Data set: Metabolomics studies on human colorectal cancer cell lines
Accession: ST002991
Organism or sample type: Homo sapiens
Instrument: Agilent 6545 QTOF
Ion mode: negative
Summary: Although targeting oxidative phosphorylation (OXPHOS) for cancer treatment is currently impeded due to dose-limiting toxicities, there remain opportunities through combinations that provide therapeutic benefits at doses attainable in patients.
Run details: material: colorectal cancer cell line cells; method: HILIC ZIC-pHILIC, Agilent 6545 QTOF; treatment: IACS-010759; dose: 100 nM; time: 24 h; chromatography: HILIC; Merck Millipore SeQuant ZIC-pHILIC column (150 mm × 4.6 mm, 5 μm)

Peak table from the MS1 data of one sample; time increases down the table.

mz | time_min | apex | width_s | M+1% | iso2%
162.023 | 16.75 | 9.6e3 | 17 | 12 | -
167.046 | 16.75 | 4.1e3 | 17 | - | -
295.092 | 16.75 | 2.5e3 | 15 | - | -
417.210 | 16.75 | 2.3e3 | 12 | - | -
533.104 | 16.76 | 3.6e3 | 14 | 32 | -
265.082 | 16.76 | 3.2e3 | 23 | - | -
716.169 | 16.76 | 2.2e3 | 8 | - | -
133.014 | 16.76 | 2.2e3 | 15 | - | -
195.050 | 16.77 | 1.1e4 | 15 | - | -
511.122 | 16.77 | 8.7e3 | 11 | 20 | -
489.141 | 16.77 | 8.7e3 | 12 | 25 | -
115.016 | 16.77 | 6.4e3 | 19 | - | -
179.073 | 16.77 | 5.9e3 | 7 | - | -
195.067 | 16.77 | 5.2e3 | 16 | - | -
86.011 | 16.77 | 3.6e3 | 13 | - | -
694.188 | 16.78 | 3.9e3 | 10 | 29 | -
344.999 | 16.78 | 2.6e3 | 20 | - | -
175.041 | 16.79 | 9.9e3 | 18 | - | -
189.034 | 16.79 | 2.5e3 | 9 | - | -
477.728 | 16.79 | 2.2e3 | 7 | - | -
418.098 | 16.81 | 3.3e3 | 19 | - | -
326.030 | 16.81 | 2.9e3 | 26 | - | -
152.012 | 16.83 | 5.5e3 | 18 | - | -
61.004 | 16.83 | 3.7e3 | 18 | - | -
548.189 | 16.83 | 2.5e3 | 13 | - | -
122.998 | 16.84 | 7.8e3 | 22 | - | -
180.951 | 16.84 | 4.9e3 | 16 | - | -
427.122 | 16.84 | 2.4e3 | 12 | - | -
176.028 | 16.84 | 2.2e3 | 16 | - | -
280.035 | 16.85 | 5.1e3 | 11 | - | -
118.952 | 16.85 | 3.0e3 | 18 | - | -
245.062 | 16.85 | 2.9e3 | 16 | - | -
449.105 | 16.85 | 2.9e3 | 12 | - | -
136.960 | 16.85 | 2.2e3 | 11 | - | -
60.993 | 16.86 | 6.9e3 | 18 | - | -
174.948 | 16.87 | 5.2e3 | 5 | - | -
280.055 | 16.88 | 2.6e3 | 9 | - | -
281.002 | 16.88 | 2.6e3 | 40 | - | -
695.240 | 16.89 | 2.2e3 | 11 | - | -
351.092 | 16.90 | 6.2e3 | 14 | - | -
351.114 | 16.90 | 3.3e3 | 16 | - | -
123.993 | 16.92 | 9.1e3 | 20 | - | -
183.061 | 16.92 | 3.6e3 | 15 | - | -
534.185 | 16.92 | 2.2e3 | 7 | - | -
366.130 | 16.93 | 5.0e3 | 19 | - | -
534.158 | 16.93 | 4.0e3 | 11 | - | -
444.995 | 16.93 | 2.2e3 | 9 | - | -
174.951 | 16.94 | 4.8e3 | 10 | - | -
152.027 | 16.94 | 2.9e3 | 13 | - | -
864.275 | 16.94 | 2.6e3 | 10 | - | -
154.033 | 16.94 | 2.3e3 | 24 | - | -
703.194 | 16.95 | 3.3e3 | 11 | 30 | -
329.113 | 16.96 | 7.3e3 | 16 | - | -
191.055 | 16.96 | 6.2e3 | 22 | - | -
189.039 | 16.96 | 2.1e3 | 10 | - | -
148.065 | 16.97 | 9.3e3 | 24 | - | -
417.094 | 16.97 | 9.0e3 | 5 | - | -
1067.044 | 16.97 | 5.4e3 | 22 | - | -
872.228 | 16.97 | 2.5e3 | 14 | - | -
177.056 | 16.98 | 8.1e3 | 17 | - | -
327.131 | 16.98 | 3.2e3 | 24 | - | -
681.211 | 16.99 | 5.0e3 | 11 | 30 | -
498.146 | 16.99 | 3.7e3 | 14 | - | -
850.246 | 16.99 | 2.9e3 | 11 | 43 | -
191.072 | 17.01 | 3.0e3 | 23 | - | -
328.127 | 17.02 | 4.6e3 | 18 | - | -
667.181 | 17.02 | 2.5e3 | 14 | - | -
520.130 | 17.03 | 6.0e3 | 14 | - | -
129.019 | 17.03 | 4.6e3 | 26 | - | -
293.097 | 17.05 | 1.0e4 | 14 | 14 | -
519.143 | 17.05 | 3.8e3 | 14 | - | -
689.163 | 17.05 | 3.7e3 | 12 | 31 | -
193.035 | 17.05 | 2.5e3 | 27 | - | -
519.169 | 17.05 | 2.1e3 | 9 | - | -
129.052 | 17.06 | 5.2e3 | 26 | - | -
100.041 | 17.06 | 4.1e3 | 20 | - | -
168.043 | 17.07 | 7.8e3 | 26 | - | -
103.072 | 17.07 | 6.1e3 | 25 | - | -
293.117 | 17.07 | 5.9e3 | 14 | - | -
191.018 | 17.07 | 2.8e3 | 45 | - | -
711.146 | 17.07 | 2.8e3 | 11 | - | -
688.177 | 17.07 | 2.6e3 | 14 | - | -
328.148 | 17.07 | 2.5e3 | 5 | - | -
337.083 | 17.08 | 6.0e3 | 15 | - | -
85.041 | 17.08 | 3.1e3 | 44 | - | -
320.010 | 17.08 | 2.9e3 | 20 | - | -
337.061 | 17.10 | 9.6e3 | 14 | 19 | -
359.044 | 17.10 | 8.9e3 | 13 | - | -
528.083 | 17.10 | 3.6e3 | 11 | - | -
145.014 | 17.10 | 2.1e3 | 15 | - | -
292.133 | 17.11 | 5.2e3 | 19 | - | -
336.099 | 17.11 | 4.6e3 | 15 | - | -
292.114 | 17.12 | 9.4e3 | 16 | - | -
314.116 | 17.12 | 9.0e3 | 18 | - | -
130.051 | 17.12 | 8.3e3 | 16 | - | -
359.066 | 17.12 | 4.6e3 | 15 | - | -
130.064 | 17.12 | 3.8e3 | 17 | - | -
85.030 | 17.13 | 6.5e3 | 39 | - | -
550.059 | 17.13 | 2.3e3 | 9 | - | -
639.018 | 17.14 | 2.5e3 | 12 | 36 | -
331.000 | 17.14 | 2.5e3 | 7 | - | -
527.096 | 17.15 | 3.3e3 | 10 | - | -
484.062 | 17.15 | 3.2e3 | 9 | - | -
444.995 | 17.15 | 2.7e3 | 17 | - | -
336.078 | 17.16 | 8.7e3 | 14 | - | -
617.042 | 17.16 | 3.8e3 | 12 | - | -
504.128 | 17.16 | 3.6e3 | 14 | - | -
315.024 | 17.17 | 4.0e3 | 12 | - | -
320.029 | 17.17 | 2.4e3 | 14 | - | -
427.024 | 17.19 | 8.9e3 | 17 | - | -
82.030 | 17.19 | 2.6e3 | 9 | - | -
504.153 | 17.19 | 2.1e3 | 6 | - | -
448.002 | 17.20 | 6.5e3 | 20 | 19 | -
361.006 | 17.20 | 5.8e3 | 16 | 24 | -
595.058 | 17.20 | 3.4e3 | 10 | - | -
483.074 | 17.20 | 3.3e3 | 9 | - | -
361.027 | 17.20 | 3.0e3 | 17 | - | -
358.062 | 17.20 | 2.5e3 | 13 | - | -
286.059 | 17.20 | 2.3e3 | 17 | - | -
329.091 | 17.20 | 2.3e3 | 13 | - | -
293.042 | 17.21 | 5.8e3 | 12 | - | -
293.060 | 17.21 | 4.0e3 | 17 | - | -
594.070 | 17.21 | 3.2e3 | 15 | - | -
327.127 | 17.21 | 2.9e3 | 3 | - | -
131.034 | 17.21 | 2.2e3 | 28 | - | -
315.043 | 17.21 | 2.1e3 | 14 | - | -
291.130 | 17.22 | 6.9e3 | 13 | - | -
335.094 | 17.22 | 4.8e3 | 13 | - | -
167.059 | 17.23 | 7.2e3 | 17 | - | -
448.026 | 17.23 | 3.5e3 | 20 | - | -
86.025 | 17.23 | 3.3e3 | 34 | - | -
128.021 | 17.23 | 3.2e3 | 5 | - | -
394.997 | 17.23 | 3.1e3 | 33 | - | -
156.030 | 17.23 | 2.2e3 | 25 | - | -
573.016 | 17.24 | 2.5e3 | 14 | - | -
428.024 | 17.24 | 2.5e3 | 23 | - | -
313.133 | 17.25 | 8.6e3 | 11 | - | -
108.013 | 17.25 | 5.0e3 | 16 | - | -
291.152 | 17.25 | 4.0e3 | 13 | - | -
616.056 | 17.25 | 3.5e3 | 16 | - | -
108.025 | 17.25 | 3.0e3 | 16 | - | -
335.115 | 17.25 | 2.2e3 | 9 | - | -
101.084 | 17.27 | 5.2e3 | 16 | - | -
109.054 | 17.27 | 4.3e3 | 16 | - | -
84.046 | 17.27 | 4.0e3 | 18 | - | -
357.075 | 17.27 | 2.4e3 | 16 | - | -
120.053 | 17.28 | 3.5e3 | 7 | - | -
288.074 | 17.28 | 2.8e3 | 9 | - | -
482.089 | 17.28 | 2.5e3 | 11 | - | -
270.076 | 17.29 | 1.1e4 | 12 | - | -
109.041 | 17.29 | 7.4e3 | 18 | - | -
205.071 | 17.29 | 7.1e3 | 18 | 18 | -
319.047 | 17.29 | 6.0e3 | 15 | - | -
594.994 | 17.29 | 4.0e3 | 14 | - | -
205.088 | 17.29 | 3.3e3 | 19 | - | -
160.061 | 17.29 | 2.9e3 | 15 | - | -
460.107 | 17.29 | 2.5e3 | 10 | - | -
483.081 | 17.29 | 2.2e3 | 4 | - | -
101.072 | 17.30 | 1.1e4 | 16 | - | -
270.095 | 17.31 | 4.9e3 | 11 | - | -
146.025 | 17.31 | 3.8e3 | 24 | - | -
273.005 | 17.31 | 3.2e3 | 18 | - | -
207.058 | 17.31 | 3.0e3 | 13 | - | -
417.095 | 17.32 | 5.9e3 | 14 | 35 | -
207.036 | 17.32 | 3.5e3 | 18 | - | -
292.078 | 17.33 | 8.5e3 | 14 | - | -
314.039 | 17.33 | 3.6e3 | 14 | - | -
320.028 | 17.33 | 2.8e3 | 12 | - | -
354.032 | 17.33 | 2.1e3 | 14 | - | -
143.035 | 17.33 | 2.1e3 | 4 | - | -
179.056 | 17.34 | 6.8e3 | 20 | - | -
156.948 | 17.34 | 2.5e3 | 7 | - | -
420.002 | 17.34 | 2.2e3 | 14 | - | -
118.051 | 17.36 | 4.5e3 | 34 | - | -
174.972 | 17.36 | 2.7e3 | 6 | - | -
118.064 | 17.37 | 2.3e3 | 39 | - | -
469.978 | 17.37 | 2.2e3 | 15 | - | -
1045.005 | 17.38 | 1.1e4 | 24 | - | -
312.999 | 17.38 | 2.5e3 | 11 | - | -
331.000 | 17.38 | 2.3e3 | 26 | - | -
560.898 | 17.40 | 7.5e3 | 11 | - | -
81.954 | 17.40 | 4.2e3 | 20 | - | -
487.098 | 17.40 | 2.7e3 | 19 | - | -
87.009 | 17.40 | 2.4e3 | 20 | - | -
1046.006 | 17.41 | 3.0e3 | 23 | - | -
297.991 | 17.42 | 4.7e3 | 16 | - | -
179.072 | 17.42 | 3.6e3 | 20 | - | -
775.048 | 17.43 | 3.1e3 | 16 | - | -
297.971 | 17.45 | 9.2e3 | 16 | - | -
753.067 | 17.45 | 2.2e3 | 16 | 39 | -
131.046 | 17.46 | 1.0e4 | 20 | - | -
271.023 | 17.46 | 7.0e3 | 17 | - | -
376.963 | 17.46 | 2.8e3 | 16 | - | -
131.060 | 17.47 | 6.0e3 | 20 | - | -
281.002 | 17.47 | 2.9e3 | 61 | - | -
416.959 | 17.47 | 2.1e3 | 14 | - | -
81.964 | 17.48 | 2.6e3 | 20 | - | -
797.029 | 17.48 | 2.3e3 | 14 | - | -
323.027 | 17.49 | 9.2e3 | 18 | 16 | -
267.071 | 17.49 | 6.5e3 | 17 | - | -
